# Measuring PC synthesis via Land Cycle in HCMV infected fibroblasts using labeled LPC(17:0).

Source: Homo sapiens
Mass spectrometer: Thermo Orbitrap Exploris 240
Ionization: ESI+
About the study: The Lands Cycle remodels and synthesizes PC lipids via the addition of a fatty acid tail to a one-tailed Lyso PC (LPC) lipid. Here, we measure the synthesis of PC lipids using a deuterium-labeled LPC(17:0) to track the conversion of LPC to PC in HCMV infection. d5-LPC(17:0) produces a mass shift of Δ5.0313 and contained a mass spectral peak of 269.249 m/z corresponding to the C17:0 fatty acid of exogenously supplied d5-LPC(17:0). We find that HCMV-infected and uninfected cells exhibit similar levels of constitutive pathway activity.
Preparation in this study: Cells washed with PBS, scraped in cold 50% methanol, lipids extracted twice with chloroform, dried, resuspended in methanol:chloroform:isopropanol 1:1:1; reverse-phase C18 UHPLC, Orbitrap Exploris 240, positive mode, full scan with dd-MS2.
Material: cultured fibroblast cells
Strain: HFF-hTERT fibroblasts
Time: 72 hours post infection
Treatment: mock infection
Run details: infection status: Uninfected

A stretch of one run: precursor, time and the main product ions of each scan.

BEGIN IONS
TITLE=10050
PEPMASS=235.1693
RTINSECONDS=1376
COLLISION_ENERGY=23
54.9029 1
235.1691 100
END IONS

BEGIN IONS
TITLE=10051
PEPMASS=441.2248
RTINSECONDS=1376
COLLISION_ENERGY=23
57.0752 2
160.9315 3
165.0274 2
187.9297 3
208.8057 3
228.9673 4
255.2422 3
264.7331 2
273.2436 2
294.2319 3
300.3242 3
349.7428 2
370.7415 3
441.2245 100
END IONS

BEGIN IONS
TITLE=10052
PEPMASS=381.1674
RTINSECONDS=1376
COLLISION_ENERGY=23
158.8632 5
172.9907 5
195.0408 5
228.9632 10
290.1006 5
381.1668 100
END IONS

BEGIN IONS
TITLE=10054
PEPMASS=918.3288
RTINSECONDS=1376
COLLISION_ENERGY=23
153.9893 61
181.0177 63
201.1545 70
202.0659 100
228.9671 76
282.6882 76
325.1143 92
382.3408 86
403.0504 64
465.9507 55
495.7100 62
498.9519 58
535.3439 70
END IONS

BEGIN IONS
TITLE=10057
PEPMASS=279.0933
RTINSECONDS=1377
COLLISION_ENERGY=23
64.9085 4
79.0790 5
97.0470 6
189.1973 5
218.8437 4
221.8086 4
228.9614 5
279.0932 100
END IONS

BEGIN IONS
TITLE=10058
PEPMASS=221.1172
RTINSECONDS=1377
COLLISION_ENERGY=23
90.9767 15
106.0567 6
152.9700 6
174.1807 6
189.9541 6
211.0702 6
217.8886 6
221.1170 100
END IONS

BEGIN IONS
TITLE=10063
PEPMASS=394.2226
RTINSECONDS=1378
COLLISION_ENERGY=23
60.0400 40
87.9756 54
161.8104 58
170.8817 44
202.0658 89
202.0890 100
228.9668 84
255.9994 48
END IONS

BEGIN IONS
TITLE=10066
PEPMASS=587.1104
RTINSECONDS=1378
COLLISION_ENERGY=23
88.9780 53
89.8705 53
122.8308 47
133.0856 52
163.1323 52
202.0657 100
211.9274 48
217.0475 53
298.0001 58
346.8187 54
449.2430 60
END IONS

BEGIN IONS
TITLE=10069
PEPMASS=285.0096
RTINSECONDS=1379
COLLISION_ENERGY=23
68.0699 70
76.9378 68
135.1116 67
228.9625 100
END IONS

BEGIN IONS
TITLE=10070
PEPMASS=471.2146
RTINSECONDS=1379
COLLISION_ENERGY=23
53.0446 17
53.0840 16
58.9043 16
68.9395 16
316.7110 17
326.8859 19
429.3254 18
471.2141 100
END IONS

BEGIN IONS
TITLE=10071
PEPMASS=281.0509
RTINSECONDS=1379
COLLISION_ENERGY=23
59.2993 37
68.9765 41
70.4991 32
72.9871 41
80.6490 41
90.2036 36
101.5432 32
110.7003 33
132.4055 40
146.5993 37
162.3129 42
175.6772 42
178.6179 33
268.3405 33
281.0512 100
END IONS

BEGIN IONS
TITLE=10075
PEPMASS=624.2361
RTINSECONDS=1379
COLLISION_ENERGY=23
100.9593 92
228.9623 100
363.2068 80
478.9190 84
END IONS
